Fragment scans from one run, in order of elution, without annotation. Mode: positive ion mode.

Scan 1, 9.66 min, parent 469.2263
70.067(45%)
84.047(37%)
86.099(26%)
116.070(60%)
144.095(16%)
197.127(74%)
225.121(54%)
227.104(62%)
241.096(18%)
245.112(100%)
353.178(29%)
354.165(52%)
451.228(59%)
469.222(41%)

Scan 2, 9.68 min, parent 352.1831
70.067(100%)
84.046(23%)
86.095(12%)
143.118(8%)
144.102(94%)
157.136(15%)
173.059(19%)
181.097(61%)
182.079(18%)
188.065(14%)
209.092(33%)
212.083(8%)
306.166(48%)
334.157(10%)

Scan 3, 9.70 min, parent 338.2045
135.103(5%)
152.063(4%)
154.084(8%)
163.035(4%)
164.078(7%)
207.148(6%)
225.118(58%)
235.011(8%)
251.107(10%)
297.116(5%)
302.123(5%)
303.113(7%)
320.156(6%)
338.202(100%)

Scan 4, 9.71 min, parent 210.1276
128.059(7%)
139.052(12%)
140.060(9%)
152.060(8%)
153.072(8%)
166.066(18%)
167.075(40%)
179.074(7%)
180.078(26%)
181.087(36%)
182.094(15%)
194.094(59%)
208.111(7%)
210.124(100%)

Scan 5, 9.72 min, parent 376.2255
69.072(9%)
86.098(100%)
120.079(4%)
150.057(9%)
199.180(86%)
211.074(6%)
217.138(5%)
227.177(24%)
243.107(6%)
256.154(4%)
263.143(20%)
358.145(4%)
358.167(5%)
376.222(6%)

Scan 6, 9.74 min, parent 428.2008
120.078(8%)
126.089(16%)
154.088(100%)
204.062(7%)
209.092(7%)
238.096(7%)
267.169(99%)
280.110(10%)
283.120(8%)
295.169(23%)
313.136(8%)
338.121(9%)
386.147(7%)
410.145(7%)

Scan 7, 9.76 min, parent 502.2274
70.067(16%)
84.046(2%)
120.081(6%)
130.051(10%)
147.077(21%)
186.092(2%)
227.095(11%)
227.116(2%)
231.111(8%)
244.128(100%)
438.173(2%)
484.131(4%)
484.190(3%)
502.229(20%)

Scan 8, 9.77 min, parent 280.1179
89.040(29%)
103.051(5%)
105.031(6%)
117.035(43%)
122.032(12%)
131.051(8%)
134.034(9%)
134.042(7%)
145.028(68%)
149.023(41%)
149.059(21%)
150.028(45%)
160.072(10%)
177.054(100%)

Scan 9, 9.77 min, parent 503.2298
70.067(26%)
130.048(18%)
144.103(16%)
147.074(15%)
148.075(25%)
227.100(29%)
232.164(15%)
244.132(100%)
245.120(35%)
245.138(45%)
277.135(13%)
356.181(22%)
459.249(12%)
485.217(97%)

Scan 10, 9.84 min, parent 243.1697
68.053(7%)
70.067(100%)
133.990(7%)
144.080(17%)
153.059(7%)
155.070(7%)
161.093(7%)
165.068(7%)
168.084(8%)
181.078(8%)
182.082(8%)
197.088(6%)
208.104(8%)
243.170(9%)

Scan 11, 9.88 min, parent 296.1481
91.052(32%)
149.023(45%)
154.077(33%)
164.070(93%)
180.064(36%)
204.028(38%)
220.125(30%)
224.064(30%)
232.124(41%)
233.074(31%)
250.128(95%)
250.179(53%)
252.102(42%)
278.141(100%)

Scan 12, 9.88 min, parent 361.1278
131.048(47%)
165.071(57%)
167.065(60%)
177.053(47%)
180.076(65%)
182.076(40%)
188.069(46%)
202.129(100%)
204.019(69%)
211.076(86%)
218.132(60%)
283.098(50%)
315.170(46%)
343.134(69%)

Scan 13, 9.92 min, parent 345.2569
69.074(19%)
86.097(100%)
87.101(52%)
121.072(12%)
187.075(8%)
199.095(8%)
199.178(20%)
200.183(56%)
228.176(22%)
231.169(14%)
232.172(17%)
245.093(8%)
327.088(9%)
327.173(13%)

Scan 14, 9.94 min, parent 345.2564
86.096(87%)
87.101(42%)
137.057(27%)
178.089(16%)
182.081(37%)
184.075(17%)
185.101(44%)
186.133(17%)
199.179(22%)
200.176(100%)
214.097(18%)
228.175(23%)
257.084(40%)
315.134(22%)

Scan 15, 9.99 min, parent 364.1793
55.057(6%)
70.067(9%)
72.084(19%)
120.081(100%)
171.095(5%)
219.150(40%)
244.115(5%)
247.147(10%)
251.150(6%)
265.157(22%)
267.128(14%)
318.182(9%)
346.085(8%)
348.124(23%)

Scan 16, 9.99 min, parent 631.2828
240.087(9%)
240.101(11%)
245.108(47%)
248.147(12%)
263.141(8%)
363.179(8%)
368.155(32%)
369.153(51%)
471.200(10%)
488.233(9%)
515.217(11%)
516.226(37%)
571.186(8%)
631.276(100%)

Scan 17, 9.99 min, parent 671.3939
86.099(8%)
173.128(100%)
183.113(7%)
186.088(15%)
201.122(76%)
285.153(6%)
332.216(90%)
396.189(11%)
453.208(21%)
522.233(7%)
540.245(17%)
635.315(8%)
653.222(11%)
653.322(36%)

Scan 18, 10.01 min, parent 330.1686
86.100(15%)
150.090(5%)
156.080(6%)
166.062(9%)
184.072(26%)
185.083(21%)
186.092(9%)
216.106(13%)
242.073(5%)
254.163(6%)
284.104(4%)
298.140(6%)
299.143(13%)
330.169(100%)

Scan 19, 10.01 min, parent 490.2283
70.068(5%)
199.105(5%)
218.130(5%)
234.084(8%)
245.119(5%)
249.153(5%)
262.080(6%)
280.096(5%)
343.174(5%)
347.157(7%)
347.176(5%)
375.182(11%)
393.171(17%)
490.223(100%)

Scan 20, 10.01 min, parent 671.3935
169.064(11%)
173.128(100%)
186.087(16%)
201.122(71%)
285.158(12%)
332.218(97%)
342.175(7%)
396.185(17%)
453.210(14%)
522.223(11%)
540.240(25%)
635.298(8%)
636.295(8%)
653.326(61%)

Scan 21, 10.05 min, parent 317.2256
69.074(9%)
70.075(9%)
81.032(4%)
86.098(100%)
87.102(52%)
132.100(4%)
133.108(4%)
157.134(85%)
158.137(78%)
185.131(10%)
186.124(12%)
192.011(3%)
245.122(4%)
246.190(10%)

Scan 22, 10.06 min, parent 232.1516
53.042(16%)
55.056(10%)
69.075(15%)
72.083(20%)
73.088(15%)
81.033(100%)
82.038(61%)
86.093(18%)
87.103(20%)
144.073(20%)
144.099(52%)
150.109(17%)
190.103(15%)
232.151(46%)

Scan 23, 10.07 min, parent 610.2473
70.067(6%)
116.070(16%)
136.075(100%)
267.003(11%)
279.136(16%)
281.054(8%)
299.133(8%)
299.150(7%)
355.065(19%)
362.167(11%)
467.189(44%)
495.178(26%)
495.200(21%)
513.283(7%)

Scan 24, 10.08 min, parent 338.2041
120.080(17%)
128.068(23%)
134.062(8%)
146.102(11%)
154.076(8%)
155.077(11%)
160.071(11%)
179.037(12%)
195.049(9%)
225.118(100%)
226.841(14%)
246.082(14%)
320.119(16%)
320.157(12%)

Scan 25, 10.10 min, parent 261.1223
70.068(81%)
91.057(58%)
98.061(19%)
107.051(8%)
118.066(8%)
119.050(55%)
136.076(100%)
153.069(9%)
154.075(40%)
155.079(5%)
174.022(6%)
215.115(5%)
233.132(11%)
261.125(73%)

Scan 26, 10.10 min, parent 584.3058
70.068(12%)
86.100(4%)
116.071(86%)
129.063(7%)
197.130(38%)
213.129(4%)
225.123(6%)
233.129(5%)
245.118(12%)
245.133(15%)
340.186(100%)
362.162(6%)
469.242(4%)
584.312(30%)

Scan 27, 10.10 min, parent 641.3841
69.074(2%)
86.097(17%)
132.100(6%)
143.118(5%)
171.114(16%)
189.125(13%)
231.178(2%)
284.191(2%)
302.204(100%)
340.181(3%)
351.170(2%)
393.169(2%)
397.165(5%)
623.271(4%)

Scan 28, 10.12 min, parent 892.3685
290.149(14%)
297.118(8%)
318.148(7%)
406.172(6%)
451.196(24%)
481.217(8%)
586.248(11%)
586.277(9%)
596.271(45%)
614.256(40%)
648.064(7%)
777.313(69%)
874.343(7%)
892.370(100%)

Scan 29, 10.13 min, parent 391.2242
71.088(3%)
86.099(11%)
87.102(5%)
117.071(2%)
118.050(7%)
121.029(4%)
145.061(3%)
149.023(100%)
167.033(9%)
178.097(2%)
231.136(14%)
232.141(27%)
358.062(4%)
373.177(4%)

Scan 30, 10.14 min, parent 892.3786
290.145(24%)
297.119(23%)
318.142(13%)
394.164(17%)
423.210(13%)
451.186(33%)
451.202(14%)
586.250(26%)
586.277(15%)
591.235(13%)
596.276(84%)
614.250(80%)
777.306(73%)
892.388(100%)

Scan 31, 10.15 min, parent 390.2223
72.046(11%)
86.098(38%)
118.050(31%)
130.084(4%)
132.100(5%)
145.062(11%)
186.109(4%)
213.126(5%)
231.135(100%)
240.134(4%)
259.127(13%)
269.000(8%)
357.073(7%)
372.173(5%)

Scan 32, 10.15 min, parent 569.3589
70.068(14%)
86.099(14%)
147.079(15%)
185.166(27%)
213.160(33%)
244.123(100%)
244.138(24%)
267.071(13%)
357.199(14%)
363.139(12%)
498.161(15%)
509.245(11%)
551.196(11%)
569.352(49%)

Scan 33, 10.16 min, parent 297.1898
73.049(12%)
191.004(29%)
192.137(71%)
205.014(29%)
207.028(12%)
223.120(25%)
233.126(15%)
234.159(36%)
238.142(61%)
248.986(65%)
251.143(15%)
265.016(71%)
281.046(100%)
297.193(42%)

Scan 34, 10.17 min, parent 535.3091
70.069(18%)
136.077(38%)
141.102(23%)
169.100(48%)
170.096(28%)
240.131(100%)
241.137(71%)
263.185(23%)
354.171(27%)
373.099(19%)
376.195(44%)
418.098(15%)
517.175(38%)
517.271(55%)

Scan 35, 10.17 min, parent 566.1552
213.123(91%)
350.072(48%)
366.115(50%)
379.079(40%)
380.086(100%)
385.129(58%)
385.242(64%)
404.094(38%)
410.090(55%)
440.106(43%)
458.105(47%)
500.129(68%)
530.155(38%)
548.168(39%)

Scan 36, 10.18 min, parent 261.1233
70.068(89%)
91.056(64%)
107.049(11%)
119.050(43%)
136.075(100%)
153.066(16%)
154.075(37%)
172.007(10%)
174.023(26%)
188.104(8%)
202.014(8%)
220.026(24%)
233.133(12%)
261.123(73%)

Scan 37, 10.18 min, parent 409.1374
110.069(3%)
231.103(3%)
237.126(4%)
265.091(3%)
273.100(5%)
287.118(11%)
301.091(4%)
307.102(4%)
317.129(4%)
347.119(3%)
351.097(8%)
363.137(13%)
391.124(8%)
409.136(100%)

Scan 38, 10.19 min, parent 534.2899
70.068(6%)
136.076(16%)
141.102(14%)
169.096(25%)
207.116(10%)
240.133(39%)
295.157(8%)
353.174(8%)
366.186(4%)
375.208(16%)
376.194(5%)
403.194(17%)
516.213(5%)
534.283(100%)

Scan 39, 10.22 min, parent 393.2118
86.098(32%)
120.082(100%)
143.119(22%)
144.085(26%)
149.017(29%)
166.084(96%)
171.116(30%)
184.077(23%)
205.100(28%)
223.102(72%)
228.130(29%)
280.122(33%)
375.189(33%)
393.207(47%)

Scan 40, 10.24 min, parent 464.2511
70.067(18%)
71.068(7%)
120.077(13%)
184.146(13%)
211.140(15%)
212.136(19%)
236.105(9%)
253.112(7%)
254.116(11%)
321.196(9%)
327.124(7%)
349.138(8%)
446.129(11%)
464.253(100%)

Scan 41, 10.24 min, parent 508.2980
86.097(10%)
120.079(74%)
132.105(8%)
184.133(4%)
193.092(6%)
233.159(12%)
252.125(13%)
279.100(5%)
279.117(5%)
279.169(100%)
332.155(6%)
490.162(7%)
490.229(24%)
508.291(9%)

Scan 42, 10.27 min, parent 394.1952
72.083(16%)
120.080(34%)
136.076(31%)
145.082(10%)
185.076(9%)
219.148(18%)
231.084(11%)
235.147(18%)
247.151(7%)
253.114(7%)
297.138(24%)
350.180(9%)
376.163(11%)
394.189(100%)

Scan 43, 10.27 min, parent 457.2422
70.067(34%)
126.053(17%)
144.105(11%)
172.124(10%)
177.066(10%)
213.122(100%)
217.133(21%)
228.134(14%)
229.138(23%)
263.141(50%)
314.187(12%)
360.187(69%)
439.144(12%)
457.248(69%)

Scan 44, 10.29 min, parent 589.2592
120.082(33%)
213.122(65%)
214.126(32%)
235.142(23%)
240.099(48%)
263.138(21%)
264.131(21%)
309.116(56%)
327.129(100%)
428.190(62%)
446.209(64%)
456.176(23%)
456.197(54%)
474.202(64%)

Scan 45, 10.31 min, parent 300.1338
70.068(15%)
130.067(100%)
144.102(14%)
146.062(23%)
156.043(16%)
169.073(13%)
170.058(11%)
195.085(14%)
237.103(9%)
238.099(14%)
254.136(13%)
255.111(18%)
258.127(13%)
282.129(28%)

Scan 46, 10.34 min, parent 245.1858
53.042(1%)
55.058(37%)
56.052(2%)
57.060(6%)
72.083(100%)
120.082(1%)
146.117(32%)
154.072(1%)
171.147(4%)
245.183(2%)

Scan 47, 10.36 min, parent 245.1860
55.057(31%)
56.052(2%)
57.061(5%)
72.083(100%)
146.118(31%)
171.149(4%)
245.186(2%)

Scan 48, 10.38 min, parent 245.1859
55.057(37%)
56.054(2%)
57.060(7%)
72.082(100%)
120.085(1%)
146.116(19%)
199.125(2%)

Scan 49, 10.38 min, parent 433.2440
70.068(48%)
120.079(18%)
217.115(15%)
217.132(69%)
223.068(22%)
233.160(22%)
245.129(77%)
261.158(12%)
263.124(14%)
263.145(10%)
267.060(10%)
282.088(10%)
341.102(11%)
433.241(100%)

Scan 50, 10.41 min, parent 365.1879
152.025(10%)
181.079(5%)
184.951(5%)
190.091(5%)
205.082(7%)
219.098(4%)
220.101(7%)
223.069(6%)
224.092(6%)
248.117(9%)
268.126(8%)
347.109(11%)
347.153(16%)
365.183(100%)

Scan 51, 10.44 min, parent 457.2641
70.067(26%)
72.085(25%)
86.099(23%)
116.072(26%)
201.126(65%)
213.123(88%)
215.140(31%)
225.122(24%)
229.118(100%)
229.163(15%)
243.135(38%)
342.188(15%)
342.208(16%)
439.148(23%)

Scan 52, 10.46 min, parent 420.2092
72.083(11%)
86.095(8%)
98.057(9%)
100.078(12%)
116.080(7%)
128.070(100%)
136.070(10%)
190.069(12%)
227.142(47%)
255.125(8%)
279.122(14%)
320.155(7%)
333.042(8%)
402.190(8%)

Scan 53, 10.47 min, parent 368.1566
116.066(17%)
127.089(21%)
142.046(15%)
175.086(29%)
184.065(17%)
211.109(36%)
213.126(100%)
223.069(19%)
232.083(19%)
255.100(20%)
255.127(52%)
320.207(89%)
324.181(50%)
350.203(35%)

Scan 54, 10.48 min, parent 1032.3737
145.030(6%)
177.052(57%)
177.063(21%)
265.088(4%)
309.073(17%)
309.096(88%)
405.119(15%)
441.132(100%)
573.152(18%)
1014.298(23%)
1014.373(31%)

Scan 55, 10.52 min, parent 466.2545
86.098(37%)
144.096(100%)
144.106(44%)
223.066(41%)
257.191(37%)
261.154(52%)
285.182(35%)
295.161(32%)
335.167(34%)
353.184(35%)
369.156(71%)
402.189(42%)
448.133(29%)
448.170(49%)

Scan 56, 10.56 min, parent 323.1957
69.072(10%)
74.024(4%)
84.083(3%)
86.099(19%)
96.044(50%)
108.046(3%)
130.088(8%)
132.099(7%)
150.051(2%)
182.155(7%)
259.129(5%)
277.194(3%)
305.148(2%)
323.194(100%)

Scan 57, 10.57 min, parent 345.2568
86.098(100%)
87.099(45%)
153.055(26%)
162.090(39%)
167.057(36%)
181.071(37%)
181.102(35%)
199.178(29%)
200.181(41%)
211.087(25%)
281.093(29%)
283.132(23%)
299.103(95%)
299.133(24%)

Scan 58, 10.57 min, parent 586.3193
70.067(17%)
86.097(8%)
116.073(11%)
136.078(13%)
183.146(12%)
211.141(15%)
213.124(100%)
233.127(16%)
241.103(8%)
261.116(12%)
356.196(14%)
374.210(16%)
376.193(12%)
473.244(11%)

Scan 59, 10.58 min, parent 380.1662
55.056(7%)
72.083(37%)
86.098(97%)
150.989(7%)
177.055(7%)
185.163(100%)
213.159(21%)
244.049(9%)
274.128(9%)
316.152(10%)
362.104(8%)
362.155(8%)
362.209(8%)
380.171(23%)

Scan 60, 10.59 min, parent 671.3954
86.097(12%)
132.104(5%)
155.118(3%)
173.126(19%)
201.122(44%)
219.132(41%)
296.195(3%)
314.204(5%)
331.152(3%)
332.164(3%)
332.182(3%)
332.213(100%)
340.185(5%)
362.169(4%)

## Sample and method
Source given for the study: vinegar
Acquired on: Agilent 5977B,  TripleTOF5600
Sample: material: commercial vinegar
Data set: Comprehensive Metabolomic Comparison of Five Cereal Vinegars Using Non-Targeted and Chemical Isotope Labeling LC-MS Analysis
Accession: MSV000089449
